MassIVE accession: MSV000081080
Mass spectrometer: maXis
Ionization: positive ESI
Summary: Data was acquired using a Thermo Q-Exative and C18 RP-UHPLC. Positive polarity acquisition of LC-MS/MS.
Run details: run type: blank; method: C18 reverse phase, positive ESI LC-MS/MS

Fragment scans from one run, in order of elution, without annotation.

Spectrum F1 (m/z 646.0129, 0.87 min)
mz 644.008; int 100 | mz 401.029; int 14 | mz 500.788; int 13 | mz 490.766; int 12 | mz 526.152; int 12 | mz 521.475; int 12 | mz 549.749; int 12 | mz 463.426; int 11 | mz 484.401; int 11 | mz 507.470; int 11 | mz 542.437; int 11 | mz 630.251; int 10 | mz 451.086; int 10 | mz 275.274; int 9

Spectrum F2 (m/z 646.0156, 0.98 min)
mz 644.008; int 100 | mz 440.997; int 20 | mz 442.050; int 14 | mz 473.841; int 13 | mz 444.469; int 13 | mz 144.066; int 12 | mz 308.935; int 12 | mz 371.379; int 12 | mz 543.433; int 12 | mz 583.749; int 11 | mz 444.833; int 11 | mz 495.110; int 11 | mz 450.824; int 11 | mz 365.369; int 11

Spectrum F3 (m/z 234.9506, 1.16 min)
mz 234.950; int 100 | mz 216.938; int 39 | mz 198.932; int 32 | mz 168.924; int 20 | mz 188.925; int 17 | mz 134.940; int 16 | mz 134.957; int 15 | mz 232.945; int 15 | mz 193.951; int 14 | mz 216.980; int 14 | mz 222.943; int 14 | mz 159.986; int 13 | mz 155.921; int 12 | mz 122.972; int 12

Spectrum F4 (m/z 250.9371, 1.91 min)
mz 234.951; int 100 | mz 198.929; int 45 | mz 216.941; int 32 | mz 99.986; int 10 | mz 235.951; int 7 | mz 98.979; int 7 | mz 95.084; int 6 | mz 115.961; int 6 | mz 194.949; int 6 | mz 203.934; int 6 | mz 230.930; int 6 | mz 167.027; int 6 | mz 221.102; int 6 | mz 223.028; int 6

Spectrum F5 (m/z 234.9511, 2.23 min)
mz 234.953; int 100 | mz 198.930; int 32 | mz 216.937; int 25 | mz 186.936; int 24 | mz 202.077; int 19 | mz 212.923; int 16 | mz 137.932; int 13 | mz 150.970; int 13 | mz 98.977; int 13 | mz 122.103; int 13 | mz 193.937; int 12 | mz 201.921; int 12 | mz 183.950; int 12 | mz 161.968; int 12

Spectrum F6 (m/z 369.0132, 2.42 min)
mz 359.244; int 100 | mz 333.972; int 97 | mz 269.932; int 86 | mz 271.930; int 86 | mz 241.886; int 72 | mz 173.970; int 69 | mz 270.981; int 69 | mz 327.357; int 69 | mz 247.931; int 68 | mz 293.782; int 68 | mz 292.938; int 68 | mz 329.853; int 66 | mz 329.894; int 62 | mz 277.929; int 61

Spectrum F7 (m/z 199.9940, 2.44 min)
mz 174.978; int 100 | mz 176.981; int 70 | mz 158.968; int 55 | mz 140.959; int 41 | mz 156.965; int 38 | mz 120.953; int 35 | mz 107.046; int 24 | mz 106.992; int 24 | mz 138.956; int 20 | mz 194.985; int 17 | mz 139.951; int 16 | mz 152.951; int 14 | mz 177.030; int 13 | mz 174.942; int 13

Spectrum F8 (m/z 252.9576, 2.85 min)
mz 234.949; int 100 | mz 216.941; int 40 | mz 198.929; int 22 | mz 217.946; int 13 | mz 200.926; int 10 | mz 236.946; int 9 | mz 152.949; int 9 | mz 252.954; int 8 | mz 235.952; int 8 | mz 232.937; int 8 | mz 180.921; int 7 | mz 177.020; int 7 | mz 82.939; int 7 | mz 234.909; int 7

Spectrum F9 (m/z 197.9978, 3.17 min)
mz 174.973; int 100 | mz 158.970; int 53 | mz 156.966; int 50 | mz 138.962; int 41 | mz 176.979; int 31 | mz 120.952; int 27 | mz 157.960; int 25 | mz 194.990; int 16 | mz 171.965; int 13 | mz 107.027; int 12 | mz 134.939; int 12 | mz 89.038; int 12 | mz 121.961; int 12 | mz 153.962; int 11

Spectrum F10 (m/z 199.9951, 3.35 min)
mz 176.978; int 100 | mz 174.974; int 63 | mz 194.989; int 39 | mz 175.974; int 33 | mz 140.957; int 33 | mz 156.966; int 32 | mz 120.954; int 26 | mz 153.071; int 25 | mz 157.961; int 23 | mz 194.908; int 19 | mz 138.958; int 17 | mz 106.067; int 17 | mz 107.048; int 17 | mz 158.973; int 16

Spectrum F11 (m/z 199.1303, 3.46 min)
mz 174.973; int 100 | mz 156.970; int 70 | mz 176.979; int 66 | mz 138.955; int 54 | mz 140.956; int 46 | mz 120.953; int 32 | mz 175.975; int 27 | mz 192.986; int 22 | mz 158.963; int 17 | mz 142.033; int 15 | mz 172.970; int 14 | mz 128.059; int 14 | mz 195.046; int 13 | mz 109.032; int 13

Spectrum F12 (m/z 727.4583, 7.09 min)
mz 727.458; int 100 | mz 516.796; int 4 | mz 135.001; int 4 | mz 508.738; int 4 | mz 533.033; int 4 | mz 606.748; int 4 | mz 198.952; int 4 | mz 199.092; int 4 | mz 420.317; int 4 | mz 444.683; int 4 | mz 525.286; int 4 | mz 457.879; int 4 | mz 482.793; int 4 | mz 518.800; int 4

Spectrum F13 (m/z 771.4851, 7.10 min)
mz 771.483; int 100 | mz 524.334; int 13 | mz 503.313; int 8 | mz 480.293; int 8 | mz 541.743; int 8 | mz 390.840; int 8 | mz 488.804; int 8 | mz 680.799; int 8 | mz 680.689; int 7 | mz 453.957; int 7 | mz 617.103; int 7 | mz 429.834; int 7 | mz 736.685; int 7 | mz 631.174; int 7

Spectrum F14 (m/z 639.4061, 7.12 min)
mz 639.409; int 100 | mz 357.233; int 10 | mz 375.240; int 8 | mz 359.219; int 5 | mz 483.977; int 5 | mz 345.234; int 5 | mz 392.358; int 4 | mz 421.819; int 4 | mz 623.055; int 4 | mz 328.084; int 4 | mz 554.837; int 4 | mz 420.782; int 4 | mz 451.732; int 4 | mz 371.155; int 4

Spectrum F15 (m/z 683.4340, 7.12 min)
mz 683.435; int 100 | mz 407.208; int 5 | mz 465.753; int 4 | mz 225.102; int 4 | mz 169.016; int 4 | mz 409.244; int 4 | mz 276.959; int 4 | mz 522.756; int 4 | mz 677.375; int 4 | mz 361.386; int 4 | mz 420.334; int 4 | mz 259.167; int 4 | mz 657.295; int 4 | mz 328.059; int 3

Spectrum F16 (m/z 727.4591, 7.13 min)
mz 727.460; int 100 | mz 95.090; int 13 | mz 345.236; int 13 | mz 415.761; int 11 | mz 135.005; int 11 | mz 665.373; int 11 | mz 521.761; int 11 | mz 533.042; int 10 | mz 488.803; int 10 | mz 257.133; int 10 | mz 243.128; int 10 | mz 458.816; int 10 | mz 360.839; int 9 | mz 345.193; int 9

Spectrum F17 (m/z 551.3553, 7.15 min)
mz 551.354; int 100 | mz 215.091; int 7 | mz 301.136; int 5 | mz 345.234; int 4 | mz 352.882; int 4 | mz 259.123; int 4 | mz 137.132; int 4 | mz 345.263; int 4 | mz 272.892; int 4 | mz 389.140; int 4 | mz 189.073; int 4 | mz 245.053; int 4 | mz 114.090; int 3 | mz 256.907; int 3

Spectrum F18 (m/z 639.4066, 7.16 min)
mz 639.407; int 100 | mz 339.219; int 35 | mz 357.234; int 17 | mz 375.239; int 13 | mz 226.949; int 12 | mz 330.874; int 11 | mz 465.818; int 11 | mz 417.823; int 10 | mz 556.276; int 9 | mz 602.028; int 9 | mz 166.019; int 9 | mz 355.225; int 9 | mz 340.214; int 9 | mz 283.904; int 8

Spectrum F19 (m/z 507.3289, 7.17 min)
mz 507.327; int 100 | mz 421.222; int 7 | mz 243.065; int 7 | mz 81.074; int 6 | mz 142.062; int 6 | mz 306.897; int 6 | mz 323.254; int 5 | mz 184.093; int 5 | mz 342.885; int 5 | mz 322.873; int 5 | mz 304.859; int 5 | mz 341.105; int 5 | mz 293.254; int 5 | mz 303.169; int 5

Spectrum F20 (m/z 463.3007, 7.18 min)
mz 463.303; int 100 | mz 393.197; int 22 | mz 403.184; int 20 | mz 379.220; int 15 | mz 357.239; int 12 | mz 356.978; int 10 | mz 357.167; int 10 | mz 411.199; int 10 | mz 417.019; int 10 | mz 373.001; int 10 | mz 337.160; int 9 | mz 395.189; int 9 | mz 376.256; int 9 | mz 160.976; int 9

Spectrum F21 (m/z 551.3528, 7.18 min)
mz 551.352; int 100 | mz 301.137; int 15 | mz 345.241; int 15 | mz 335.861; int 11 | mz 283.348; int 11 | mz 339.220; int 10 | mz 262.919; int 10 | mz 487.869; int 10 | mz 405.233; int 9 | mz 251.096; int 9 | mz 261.136; int 9 | mz 415.186; int 9 | mz 465.826; int 9 | mz 169.112; int 9

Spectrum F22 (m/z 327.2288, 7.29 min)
mz 327.228; int 100 | mz 261.046; int 19 | mz 273.201; int 16 | mz 133.065; int 15 | mz 116.006; int 15 | mz 214.091; int 14 | mz 257.136; int 12 | mz 214.251; int 12 | mz 131.087; int 12 | mz 165.093; int 11 | mz 221.043; int 11 | mz 320.858; int 11 | mz 286.943; int 11 | mz 133.107; int 11

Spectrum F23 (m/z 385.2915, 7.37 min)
mz 385.290; int 100 | mz 355.213; int 22 | mz 324.327; int 16 | mz 355.744; int 15 | mz 344.972; int 14 | mz 321.205; int 13 | mz 339.212; int 13 | mz 189.054; int 12 | mz 177.054; int 12 | mz 337.199; int 12 | mz 157.085; int 12 | mz 165.052; int 12 | mz 244.061; int 12 | mz 139.005; int 12

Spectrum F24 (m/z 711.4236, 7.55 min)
mz 711.426; int 100 | mz 410.939; int 8 | mz 321.235; int 7 | mz 461.866; int 7 | mz 225.920; int 7 | mz 379.181; int 7 | mz 492.221; int 7 | mz 109.104; int 7 | mz 343.227; int 7 | mz 518.275; int 6 | mz 673.195; int 6 | mz 226.967; int 6 | mz 413.142; int 6 | mz 489.306; int 6

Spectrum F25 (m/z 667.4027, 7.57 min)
mz 667.403; int 100 | mz 515.825; int 9 | mz 553.064; int 6 | mz 183.067; int 6 | mz 419.193; int 6 | mz 172.030; int 6 | mz 333.108; int 6 | mz 309.270; int 6 | mz 338.229; int 6 | mz 621.402; int 6 | mz 647.182; int 6 | mz 530.832; int 5 | mz 561.765; int 5 | mz 622.031; int 5

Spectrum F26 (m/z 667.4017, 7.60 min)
mz 667.402; int 100 | mz 301.137; int 17 | mz 339.210; int 16 | mz 462.759; int 14 | mz 129.073; int 12 | mz 316.189; int 12 | mz 322.056; int 11 | mz 665.712; int 11 | mz 419.804; int 11 | mz 290.903; int 11 | mz 291.202; int 10 | mz 330.837; int 10 | mz 358.806; int 10 | mz 417.335; int 10

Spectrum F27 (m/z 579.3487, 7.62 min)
mz 579.349; int 100 | mz 320.879; int 11 | mz 577.419; int 11 | mz 301.141; int 11 | mz 155.040; int 10 | mz 576.426; int 10 | mz 244.897; int 10 | mz 261.146; int 9 | mz 240.917; int 9 | mz 309.148; int 9 | mz 317.870; int 9 | mz 330.884; int 9 | mz 369.867; int 9 | mz 373.846; int 9

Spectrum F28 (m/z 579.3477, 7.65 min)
mz 579.350; int 100 | mz 301.142; int 13 | mz 345.241; int 7 | mz 493.237; int 6 | mz 327.228; int 6 | mz 521.271; int 6 | mz 184.104; int 6 | mz 315.170; int 6 | mz 406.875; int 6 | mz 549.092; int 6 | mz 192.133; int 6 | mz 297.251; int 6 | mz 450.799; int 6 | mz 291.219; int 6

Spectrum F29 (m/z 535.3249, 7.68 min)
mz 535.321; int 100 | mz 303.185; int 68 | mz 285.172; int 29 | mz 304.183; int 17 | mz 267.167; int 16 | mz 533.406; int 11 | mz 143.961; int 10 | mz 262.922; int 10 | mz 151.072; int 10 | mz 325.221; int 10 | mz 149.133; int 9 | mz 338.899; int 9 | mz 345.097; int 9 | mz 532.381; int 9

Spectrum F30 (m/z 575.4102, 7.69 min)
mz 575.413; int 100 | mz 303.185; int 65 | mz 285.173; int 39 | mz 267.161; int 29 | mz 347.195; int 23 | mz 345.245; int 19 | mz 304.183; int 19 | mz 321.195; int 15 | mz 346.176; int 14 | mz 297.231; int 13 | mz 304.253; int 13 | mz 251.928; int 12 | mz 123.120; int 12 | mz 336.160; int 11

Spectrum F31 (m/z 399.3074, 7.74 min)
mz 399.305; int 100 | mz 97.992; int 10 | mz 231.089; int 9 | mz 171.010; int 9 | mz 87.024; int 9 | mz 397.316; int 8 | mz 272.121; int 8 | mz 379.313; int 8 | mz 175.144; int 8 | mz 204.108; int 8 | mz 172.090; int 7 | mz 297.159; int 7 | mz 355.203; int 6 | mz 184.101; int 6

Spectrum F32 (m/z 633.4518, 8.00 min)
mz 633.454; int 100 | mz 226.956; int 12 | mz 353.260; int 9 | mz 301.140; int 9 | mz 403.833; int 9 | mz 525.346; int 9 | mz 364.291; int 8 | mz 573.188; int 8 | mz 618.419; int 8 | mz 135.075; int 8 | mz 158.959; int 8 | mz 219.942; int 7 | mz 301.917; int 7 | mz 476.840; int 7

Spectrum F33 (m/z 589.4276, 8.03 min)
mz 589.427; int 100 | mz 254.983; int 9 | mz 435.313; int 8 | mz 396.948; int 8 | mz 327.178; int 8 | mz 229.072; int 7 | mz 197.005; int 7 | mz 242.911; int 7 | mz 505.980; int 7 | mz 383.140; int 7 | mz 496.310; int 7 | mz 497.121; int 7 | mz 368.221; int 7 | mz 478.844; int 7

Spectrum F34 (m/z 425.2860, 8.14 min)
mz 425.288; int 100 | mz 90.977; int 18 | mz 340.023; int 9 | mz 220.944; int 9 | mz 164.922; int 8 | mz 361.859; int 8 | mz 220.999; int 8 | mz 107.046; int 8 | mz 314.160; int 8 | mz 395.199; int 8 | mz 313.200; int 8 | mz 379.112; int 8 | mz 241.138; int 7 | mz 267.169; int 7

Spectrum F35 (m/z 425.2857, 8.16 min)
mz 425.283; int 100 | mz 222.908; int 16 | mz 198.067; int 11 | mz 356.239; int 10 | mz 90.977; int 10 | mz 196.016; int 10 | mz 220.943; int 10 | mz 163.147; int 9 | mz 208.104; int 9 | mz 230.880; int 9 | mz 263.322; int 9 | mz 240.920; int 9 | mz 405.237; int 9 | mz 289.085; int 8

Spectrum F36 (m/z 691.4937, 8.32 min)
mz 691.501; int 100 | mz 343.224; int 17 | mz 146.025; int 15 | mz 189.924; int 15 | mz 224.911; int 15 | mz 357.050; int 15 | mz 386.838; int 15 | mz 323.867; int 14 | mz 416.199; int 14 | mz 489.346; int 13 | mz 493.338; int 13 | mz 501.233; int 13 | mz 132.985; int 12 | mz 300.874; int 12

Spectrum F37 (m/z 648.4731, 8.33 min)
mz 648.477; int 100 | mz 373.227; int 32 | mz 317.194; int 30 | mz 612.915; int 25 | mz 386.998; int 24 | mz 301.120; int 23 | mz 328.953; int 23 | mz 399.292; int 23 | mz 645.520; int 22 | mz 295.202; int 21 | mz 102.948; int 20 | mz 207.113; int 20 | mz 374.237; int 20 | mz 378.852; int 20

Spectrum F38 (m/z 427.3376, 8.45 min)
mz 427.339; int 100 | mz 313.226; int 11 | mz 335.230; int 8 | mz 425.318; int 8 | mz 219.173; int 8 | mz 424.489; int 7 | mz 255.052; int 6 | mz 156.985; int 6 | mz 264.950; int 6 | mz 395.135; int 6 | mz 409.107; int 6 | mz 425.118; int 6 | mz 177.046; int 6 | mz 145.022; int 6

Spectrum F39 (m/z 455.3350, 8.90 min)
mz 455.332; int 100 | mz 193.011; int 13 | mz 387.284; int 12 | mz 453.069; int 12 | mz 242.146; int 12 | mz 388.082; int 11 | mz 185.894; int 11 | mz 139.113; int 10 | mz 407.312; int 10 | mz 221.931; int 10 | mz 371.115; int 10 | mz 402.253; int 10 | mz 407.284; int 10 | mz 188.827; int 10

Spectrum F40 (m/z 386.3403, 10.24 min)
mz 386.341; int 100 | mz 311.179; int 10 | mz 201.052; int 10 | mz 242.279; int 9 | mz 155.083; int 9 | mz 227.093; int 9 | mz 212.124; int 8 | mz 186.021; int 8 | mz 327.224; int 8 | mz 299.084; int 8 | mz 191.107; int 7 | mz 182.895; int 7 | mz 253.100; int 7 | mz 340.229; int 7

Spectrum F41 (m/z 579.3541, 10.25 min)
mz 579.348; int 100 | mz 327.230; int 15 | mz 216.925; int 12 | mz 473.166; int 12 | mz 106.953; int 11 | mz 230.986; int 11 | mz 162.082; int 11 | mz 197.084; int 11 | mz 136.059; int 11 | mz 376.056; int 11 | mz 271.138; int 10 | mz 400.119; int 10 | mz 577.413; int 10 | mz 214.080; int 10

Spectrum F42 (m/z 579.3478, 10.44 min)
mz 579.347; int 100 | mz 327.222; int 24 | mz 158.962; int 15 | mz 409.188; int 13 | mz 285.947; int 12 | mz 493.231; int 11 | mz 278.198; int 11 | mz 374.253; int 11 | mz 307.113; int 11 | mz 577.383; int 11 | mz 259.990; int 11 | mz 186.140; int 10 | mz 246.986; int 10 | mz 233.039; int 10

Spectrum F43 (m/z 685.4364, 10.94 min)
mz 685.433; int 100 | mz 343.219; int 16 | mz 217.109; int 16 | mz 315.179; int 15 | mz 681.728; int 15 | mz 277.062; int 14 | mz 245.115; int 14 | mz 345.252; int 13 | mz 368.038; int 12 | mz 469.304; int 12 | mz 609.391; int 12 | mz 481.252; int 12 | mz 632.429; int 12 | mz 247.139; int 11

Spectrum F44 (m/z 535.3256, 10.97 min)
mz 535.322; int 100 | mz 163.001; int 20 | mz 403.011; int 14 | mz 336.802; int 13 | mz 533.401; int 13 | mz 184.982; int 11 | mz 111.004; int 11 | mz 408.779; int 10 | mz 301.206; int 10 | mz 141.057; int 10 | mz 307.794; int 10 | mz 409.183; int 10 | mz 184.884; int 9 | mz 279.167; int 9

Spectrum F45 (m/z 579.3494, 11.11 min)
mz 579.348; int 100 | mz 327.224; int 19 | mz 411.245; int 15 | mz 373.232; int 14 | mz 128.052; int 12 | mz 184.889; int 12 | mz 219.026; int 12 | mz 184.979; int 12 | mz 148.980; int 11 | mz 374.088; int 11 | mz 315.192; int 10 | mz 329.223; int 10 | mz 397.220; int 10 | mz 279.017; int 10

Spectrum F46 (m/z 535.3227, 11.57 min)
mz 535.321; int 100 | mz 90.978; int 12 | mz 203.027; int 12 | mz 116.989; int 11 | mz 301.212; int 11 | mz 449.215; int 11 | mz 352.817; int 10 | mz 207.027; int 10 | mz 287.105; int 10 | mz 300.988; int 10 | mz 213.873; int 10 | mz 251.020; int 10 | mz 357.989; int 10 | mz 168.010; int 10

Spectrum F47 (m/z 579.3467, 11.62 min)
mz 579.349; int 100 | mz 343.219; int 23 | mz 373.236; int 21 | mz 327.225; int 20 | mz 216.064; int 14 | mz 256.062; int 13 | mz 488.307; int 13 | mz 87.929; int 13 | mz 328.235; int 13 | mz 374.226; int 12 | mz 397.256; int 12 | mz 443.138; int 12 | mz 402.049; int 11 | mz 185.078; int 11

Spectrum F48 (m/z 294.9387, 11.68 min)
mz 115.964; int 100 | mz 117.960; int 59 | mz 133.975; int 41 | mz 158.963; int 40 | mz 90.977; int 18 | mz 211.945; int 16 | mz 119.955; int 16 | mz 151.111; int 11 | mz 253.237; int 10 | mz 130.944; int 10 | mz 97.953; int 9 | mz 127.954; int 9 | mz 247.987; int 9 | mz 116.971; int 9

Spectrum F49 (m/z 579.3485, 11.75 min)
mz 579.349; int 100 | mz 327.223; int 21 | mz 493.246; int 11 | mz 214.077; int 10 | mz 351.263; int 10 | mz 412.469; int 10 | mz 343.228; int 9 | mz 274.102; int 9 | mz 504.287; int 9 | mz 158.968; int 8 | mz 241.031; int 8 | mz 571.458; int 8 | mz 183.005; int 8 | mz 233.076; int 8

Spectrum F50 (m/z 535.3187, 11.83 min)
mz 535.324; int 100 | mz 355.257; int 13 | mz 366.979; int 13 | mz 332.043; int 12 | mz 284.111; int 11 | mz 423.081; int 11 | mz 178.985; int 10 | mz 207.144; int 10 | mz 369.165; int 10 | mz 432.357; int 10 | mz 239.047; int 10 | mz 396.991; int 10 | mz 263.167; int 10 | mz 148.978; int 9

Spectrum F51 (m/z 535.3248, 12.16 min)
mz 535.322; int 100 | mz 299.122; int 18 | mz 301.209; int 16 | mz 479.227; int 11 | mz 316.996; int 11 | mz 157.038; int 11 | mz 226.034; int 10 | mz 479.519; int 10 | mz 147.118; int 10 | mz 449.222; int 10 | mz 193.005; int 9 | mz 334.173; int 9 | mz 235.013; int 9 | mz 243.112; int 9

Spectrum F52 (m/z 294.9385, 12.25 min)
mz 115.964; int 100 | mz 117.959; int 52 | mz 158.963; int 21 | mz 119.954; int 17 | mz 135.969; int 12 | mz 211.952; int 12 | mz 254.279; int 12 | mz 229.957; int 11 | mz 116.970; int 10 | mz 160.979; int 9 | mz 185.125; int 9 | mz 90.976; int 9 | mz 193.099; int 9 | mz 133.976; int 9

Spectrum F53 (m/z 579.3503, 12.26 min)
mz 579.352; int 100 | mz 373.227; int 21 | mz 327.227; int 15 | mz 195.866; int 12 | mz 158.962; int 12 | mz 243.094; int 12 | mz 454.217; int 11 | mz 230.072; int 10 | mz 289.184; int 10 | mz 299.188; int 10 | mz 493.233; int 10 | mz 118.969; int 10 | mz 183.097; int 10 | mz 306.077; int 10

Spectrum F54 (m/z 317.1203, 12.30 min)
mz 317.119; int 100 | mz 133.931; int 17 | mz 135.924; int 14 | mz 106.065; int 14 | mz 107.060; int 11 | mz 165.132; int 11 | mz 107.087; int 11 | mz 161.064; int 11 | mz 315.187; int 11 | mz 251.866; int 10 | mz 151.941; int 10 | mz 171.085; int 10 | mz 131.086; int 9 | mz 245.113; int 9

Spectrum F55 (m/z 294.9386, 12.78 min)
mz 115.963; int 100 | mz 117.960; int 64 | mz 158.967; int 53 | mz 90.975; int 29 | mz 254.281; int 20 | mz 116.972; int 17 | mz 119.956; int 16 | mz 100.961; int 15 | mz 133.975; int 14 | mz 293.088; int 12 | mz 139.057; int 12 | mz 131.062; int 12 | mz 159.080; int 11 | mz 231.947; int 11

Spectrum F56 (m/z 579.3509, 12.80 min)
mz 579.347; int 100 | mz 373.235; int 17 | mz 327.228; int 15 | mz 279.011; int 14 | mz 277.069; int 13 | mz 223.965; int 13 | mz 466.153; int 12 | mz 221.002; int 12 | mz 400.990; int 12 | mz 443.153; int 12 | mz 577.547; int 12 | mz 290.998; int 11 | mz 257.168; int 11 | mz 457.124; int 11

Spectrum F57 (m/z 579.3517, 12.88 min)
mz 579.348; int 100 | mz 255.061; int 15 | mz 227.093; int 14 | mz 241.040; int 12 | mz 286.004; int 12 | mz 577.407; int 12 | mz 142.997; int 12 | mz 174.017; int 12 | mz 345.145; int 12 | mz 443.220; int 12 | mz 115.942; int 11 | mz 376.217; int 11 | mz 327.228; int 11 | mz 379.324; int 11

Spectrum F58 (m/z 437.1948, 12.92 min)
mz 437.190; int 100 | mz 373.233; int 11 | mz 185.886; int 11 | mz 326.212; int 11 | mz 435.313; int 11 | mz 162.999; int 10 | mz 303.147; int 9 | mz 434.295; int 9 | mz 369.253; int 9 | mz 293.218; int 9 | mz 325.233; int 9 | mz 157.108; int 9 | mz 185.126; int 9 | mz 135.002; int 9

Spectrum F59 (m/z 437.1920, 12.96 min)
mz 437.192; int 100 | mz 163.000; int 28 | mz 255.059; int 23 | mz 303.110; int 20 | mz 189.008; int 18 | mz 327.232; int 16 | mz 177.012; int 15 | mz 392.238; int 14 | mz 373.233; int 13 | mz 158.962; int 13 | mz 267.117; int 13 | mz 299.023; int 13 | mz 198.998; int 12 | mz 435.323; int 12

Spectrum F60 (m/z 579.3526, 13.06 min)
mz 579.349; int 100 | mz 327.226; int 17 | mz 255.057; int 15 | mz 373.224; int 12 | mz 165.945; int 11 | mz 297.189; int 10 | mz 308.020; int 10 | mz 90.977; int 10 | mz 232.979; int 10 | mz 494.230; int 10 | mz 343.183; int 9 | mz 445.126; int 9 | mz 274.998; int 9 | mz 210.984; int 9
